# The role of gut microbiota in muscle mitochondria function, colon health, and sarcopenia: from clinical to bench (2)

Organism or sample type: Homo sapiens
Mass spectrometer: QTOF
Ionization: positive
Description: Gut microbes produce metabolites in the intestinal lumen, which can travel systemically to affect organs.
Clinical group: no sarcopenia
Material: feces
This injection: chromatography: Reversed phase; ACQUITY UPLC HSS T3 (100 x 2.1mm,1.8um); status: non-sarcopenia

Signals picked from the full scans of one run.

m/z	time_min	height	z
851.0	4.59	7.2e3	1
851.5	4.59	4.8e3	1
351.2	4.59	6.8e3	1
373.2	4.59	3.7e3	1
448.3	4.60	8.6e3	1
430.3	4.60	7.6e3	1
870.5	4.61	4.9e3	1
873.0	4.61	4.6e3	1
871.0	4.61	4.5e3	1
319.2	4.61	4.3e3	-
873.5	4.61	3.6e3	1
229.1	4.62	4.6e3	1
207.2	4.62	4.3e3	1
893.0	4.64	3.2e3	1
895.0	4.64	2.8e3	1
895.5	4.64	2.5e3	1
892.5	4.64	3.8e3	1
369.2	4.66	5.1e3	1
391.2	4.66	2.8e3	1
593.3	4.68	3.3e4	1
595.4	4.71	1.1e6	1
633.3	4.71	2.6e3	1
617.3	4.73	1.0e4	1
625.4	4.78	4.6e4	1
321.2	4.80	2.4e4	1
641.4	4.81	9.1e3	1
343.2	4.81	6.0e3	1
663.3	4.81	4.9e3	1
407.1	4.85	3.2e3	1
185.1	4.87	2.6e3	-
389.2	4.89	4.4e3	1
335.2	4.90	1.1e4	1
210.1	4.90	9.4e3	1
922.0	4.93	9.5e4	-
351.2	4.93	6.9e3	1
503.3	4.95	3.6e3	1
625.4	4.96	1.1e5	1
498.3	4.96	5.3e3	1
481.3	4.96	3.2e3	1
445.3	4.96	2.7e3	1
591.3	4.98	6.9e4	1
985.5	4.98	2.7e3	1
500.3	4.99	1.2e4	1
447.3	4.99	6.6e3	1
987.6	4.99	6.2e3	1
483.3	4.99	4.0e3	1
505.3	5.00	8.4e3	1
498.3	5.07	2.4e4	1
481.3	5.08	2.6e4	1
503.3	5.08	9.0e3	1
983.5	5.08	5.3e3	1
519.2	5.08	3.3e3	1
655.4	5.08	1.3e4	1
593.3	5.11	1.1e4	1
353.2	5.12	2.9e3	1
307.1	5.15	3.6e4	1
243.1	5.15	3.6e3	1
99.0	5.16	1.0e4	-
609.4	5.18	1.2e4	1
922.0	5.19	9.2e4	-
364.3	5.22	3.2e3	1
99.0	5.25	1.1e4	1
185.1	5.27	2.7e3	-
238.1	5.28	4.6e3	1
294.1	5.29	2.7e3	-
395.1	5.30	4.0e3	1
321.2	5.32	6.2e3	1
246.2	5.32	7.4e3	1
549.3	5.33	4.9e4	-
335.2	5.33	1.6e4	1
210.1	5.33	1.2e4	1
389.2	5.33	7.7e3	1
549.3	5.36	3.0e5	1
571.3	5.36	9.6e3	1
551.4	5.43	2.2e4	1
579.4	5.47	3.5e3	1
334.3	5.50	9.5e4	1
320.3	5.53	2.3e4	1
473.1	5.56	7.1e3	1
468.2	5.56	5.1e3	1
451.2	5.56	2.9e3	1
211.1	5.59	2.8e3	-
720.4	5.60	6.5e3	1
128.0	5.64	2.6e3	-
99.0	5.66	9.3e3	-
398.3	5.69	2.4e4	1
379.3	5.70	3.5e3	1
226.2	5.80	2.7e3	1
325.2	5.99	2.8e3	1
99.0	6.01	8.3e3	-
416.4	6.01	1.2e4	1
275.2	6.06	2.7e3	1
227.1	6.22	1.1e5	1
87.0	6.22	5.5e4	1
205.1	6.22	1.4e4	1
333.2	6.22	5.6e3	1
323.2	6.26	7.4e3	1
362.3	6.28	1.7e4	1
274.3	6.30	1.3e5	1
318.3	6.36	5.4e4	1
362.3	6.41	5.2e3	1
348.3	6.44	3.5e3	1
343.3	6.59	3.8e3	1
99.0	6.60	7.7e3	-
228.2	6.64	7.4e3	1
250.2	6.64	4.3e3	1
613.2	6.67	6.3e3	1
573.2	6.67	5.7e3	1
272.1	6.70	6.8e3	1
613.2	6.75	1.7e4	1
573.2	6.75	1.6e4	1
922.0	6.80	7.4e4	-
292.2	6.85	2.3e4	1
292.2	6.87	3.1e4	1
99.0	6.92	7.4e3	-
573.2	7.02	3.9e3	1
595.2	7.03	9.5e3	1
99.0	7.09	7.3e3	-
99.0	7.15	6.8e3	-
302.3	7.21	3.5e4	1
121.1	7.22	1.4e4	-
413.3	7.23	7.7e3	1
391.3	7.23	5.9e3	1
803.5	7.23	2.8e3	1
346.3	7.26	8.1e3	1
99.0	7.28	7.5e3	-
415.2	7.35	8.2e3	1
573.2	7.39	6.2e3	1
613.2	7.39	5.7e3	1
286.1	7.40	2.7e5	1
571.3	7.42	2.1e4	1
308.1	7.42	2.0e4	1
593.3	7.42	1.9e4	1
201.1	7.42	4.4e3	1
569.2	7.44	2.6e3	1
613.2	7.46	3.9e4	1
357.3	7.46	5.9e3	1
288.2	7.46	2.9e3	1
573.2	7.47	2.0e4	1
553.2	7.48	3.3e4	1
589.2	7.48	7.7e3	1
531.2	7.49	1.5e4	1
99.0	7.51	7.1e3	-
922.0	7.52	6.1e4	-
357.3	7.55	2.6e3	-
393.3	7.58	1.6e5	1
376.3	7.58	6.4e4	1
398.2	7.58	5.5e4	1
773.5	7.58	2.4e4	1
414.2	7.58	2.8e3	1
286.1	7.62	1.4e4	1
889.5	7.63	3.5e3	1
803.5	7.65	2.6e5	1
391.3	7.65	1.3e5	1
798.6	7.65	2.8e4	1
413.3	7.65	2.7e4	1
373.3	7.65	1.6e4	1
819.5	7.65	1.4e4	1
429.2	7.65	7.5e3	1
355.3	7.65	6.8e3	1
597.2	7.66	1.9e4	1
557.2	7.66	5.3e3	1
888.5	7.68	8.2e3	-
827.5	7.70	4.1e3	1
415.2	7.73	1.8e5	1
432.2	7.73	1.2e5	1
437.2	7.73	4.2e4	1
453.2	7.73	1.6e4	1
119.1	7.73	1.0e4	1
851.4	7.73	8.5e3	1
281.1	7.73	3.6e3	1
135.1	7.73	3.1e3	-
799.5	7.79	2.8e4	1
406.3	7.79	1.1e4	1
411.3	7.79	4.8e3	1
389.3	7.79	3.4e3	1
595.2	7.81	4.1e3	1
304.3	7.85	3.4e5	1
99.0	7.85	7.0e3	-
595.2	7.89	3.4e3	-
99.0	7.92	7.2e3	-
432.2	7.93	3.1e3	1
589.2	7.93	3.1e4	1
99.0	7.94	7.1e3	-
415.2	7.96	9.1e3	1
437.2	7.96	3.5e3	1
470.1	7.97	3.4e3	1
448.2	7.97	2.5e3	-
922.0	7.98	5.9e4	-
99.0	8.03	6.4e3	-
227.1	8.06	3.2e3	-
99.0	8.07	7.4e3	-
314.2	8.08	3.4e3	1
227.1	8.09	2.9e3	1
312.2	8.11	4.1e4	1
440.3	8.15	1.2e4	1
462.3	8.15	2.8e3	1
330.3	8.17	1.3e4	1
531.2	8.19	3.4e4	1
553.2	8.19	2.7e4	1
374.4	8.21	4.0e3	-
448.2	8.22	2.3e4	1
360.1	8.22	1.9e4	1
502.2	8.22	7.8e3	1
313.1	8.22	4.5e3	1
981.3	8.22	2.9e3	1
99.0	8.23	6.3e3	-
312.2	8.27	3.8e3	-
823.5	8.29	8.9e3	1
785.6	8.30	3.2e5	1
807.6	8.30	2.9e5	1
357.3	8.30	4.3e4	1
431.3	8.30	1.1e4	1
415.3	8.30	9.1e3	1
767.6	8.30	4.2e3	1
436.3	8.32	2.9e3	1
413.3	8.34	1.5e4	1
805.6	8.34	9.5e3	1
429.2	8.34	4.1e3	1
408.3	8.35	9.1e3	1
852.6	8.35	2.6e3	1
312.2	8.37	1.5e4	1
420.3	8.37	6.5e3	1
438.4	8.37	3.5e3	1
419.3	8.37	2.6e3	-
316.2	8.40	1.3e4	1
99.0	8.41	5.6e3	-
468.4	8.41	3.4e3	-
304.3	8.42	6.2e3	-
99.0	8.44	5.3e3	-
424.3	8.47	2.9e3	1
468.4	8.49	5.9e3	1
99.0	8.52	5.8e3	-
515.2	8.56	9.3e4	1
537.2	8.57	7.9e4	1
1051.4	8.57	1.1e4	1
573.2	8.61	2.7e3	1
223.2	8.64	1.8e4	1
454.3	8.66	3.9e3	-
344.1	8.67	2.8e3	1
339.1	8.69	3.1e4	1
454.3	8.69	8.4e3	1
476.3	8.69	2.5e3	1
499.2	8.73	4.4e3	1
99.0	8.76	5.2e3	-
332.3	8.79	3.5e4	1
99.0	8.84	5.0e3	-
340.2	8.85	5.1e3	1
304.3	8.85	2.8e3	-
344.1	8.89	1.5e4	1
432.2	8.89	1.1e4	1
486.2	8.89	7.0e3	1
313.1	8.89	3.7e3	1
99.0	8.90	4.6e3	-
99.0	8.94	4.3e3	-
322.1	9.01	3.3e4	1
367.3	9.02	2.7e3	1
438.3	9.03	2.6e3	1
99.0	9.09	3.5e3	-
342.2	9.10	4.3e3	1
344.1	9.14	2.5e3	1
454.1	9.15	3.6e3	1
99.0	9.16	3.2e3	-
922.0	9.35	4.6e4	-
344.2	9.42	1.6e4	1
227.1	9.49	4.0e3	-
472.3	9.70	6.8e3	-
429.3	9.71	4.5e3	1
941.7	9.73	2.6e3	1
471.3	9.74	1.1e5	1
963.7	9.74	4.0e4	1
509.3	9.74	2.6e3	1
869.6	9.74	7.0e3	1
493.3	9.75	5.9e3	1
359.3	9.75	4.5e3	1
503.3	9.78	3.0e3	1
283.3	9.84	3.1e3	1
531.4	9.93	2.5e3	1
227.1	9.98	3.3e3	1
455.4	10.04	3.1e3	1
321.2	10.09	3.7e3	1
384.3	10.12	3.5e3	1
658.5	10.14	4.4e3	1
614.4	10.16	8.4e3	1
570.4	10.18	7.6e3	1
419.3	10.26	4.9e3	1
441.3	10.26	4.3e3	-
404.3	10.39	2.7e3	1
383.4	10.58	3.0e3	1
614.5	10.63	2.7e3	1
482.4	10.68	4.9e3	-
570.5	10.68	3.6e3	1
526.4	10.71	5.2e3	1
538.4	10.73	2.6e3	1
443.3	10.75	2.9e3	1
438.4	10.76	4.4e3	1
256.3	10.83	3.0e3	1
401.3	10.85	3.5e3	1
600.4	10.88	3.4e3	1
542.4	10.97	2.6e3	1
282.3	11.04	2.3e4	1
679.4	11.04	3.7e3	1
548.2	11.04	2.6e3	-
593.3	11.46	1.5e4	1
445.4	11.54	4.7e3	1
427.4	11.55	2.3e4	1
485.4	11.55	8.6e3	1
338.3	11.58	4.7e3	1
455.3	11.61	2.7e3	1
334.3	11.70	2.8e3	1
227.1	12.07	3.1e3	-
269.0	12.10	2.0e4	1
105.0	12.10	1.2e4	-
187.0	12.10	6.7e3	-
433.0	12.10	4.3e3	-
351.0	12.10	4.2e3	-
104.1	12.10	4.1e3	-
515.0	12.10	2.9e3	-
285.0	12.10	5.1e3	-
263.0	12.12	4.7e3	-
99.0	12.12	4.5e3	-
345.0	12.12	3.2e3	-
181.0	12.14	5.3e3	-
124.0	12.14	3.0e3	-
241.0	12.15	3.9e3	1
339.0	12.15	9.7e3	1
497.0	12.15	3.8e3	1
157.0	12.15	2.9e3	-
257.0	12.16	6.7e4	1
99.0	12.16	4.7e4	1
415.0	12.16	1.7e4	1
140.0	12.16	1.1e4	-
572.9	12.16	5.5e3	1
274.9	12.18	3.1e3	1
158.0	12.19	4.4e3	-
185.1	12.32	2.8e3	-
922.0	12.33	7.7e4	-
922.0	12.42	8.8e4	-
922.0	12.50	1.1e5	-
922.0	12.86	1.6e5	-
104.0	12.97	3.8e3	-
159.0	13.27	2.5e3	-
173.0	13.28	2.8e3	-
159.0	13.33	3.0e3	-
159.0	13.40	3.2e3	-
159.0	13.43	3.4e3	-
159.0	13.49	3.9e3	-
922.0	13.50	2.0e5	-
99.0	13.54	5.9e4	1
173.0	13.54	3.4e3	-
173.0	13.63	3.3e3	-
99.0	13.65	6.4e4	-
99.0	13.76	6.4e4	-
922.0	13.78	1.9e5	-
159.0	13.78	4.7e3	-
99.0	13.80	6.6e4	-
922.0	13.85	1.9e5	-
99.0	13.89	6.6e4	-
159.0	13.96	4.4e3	-
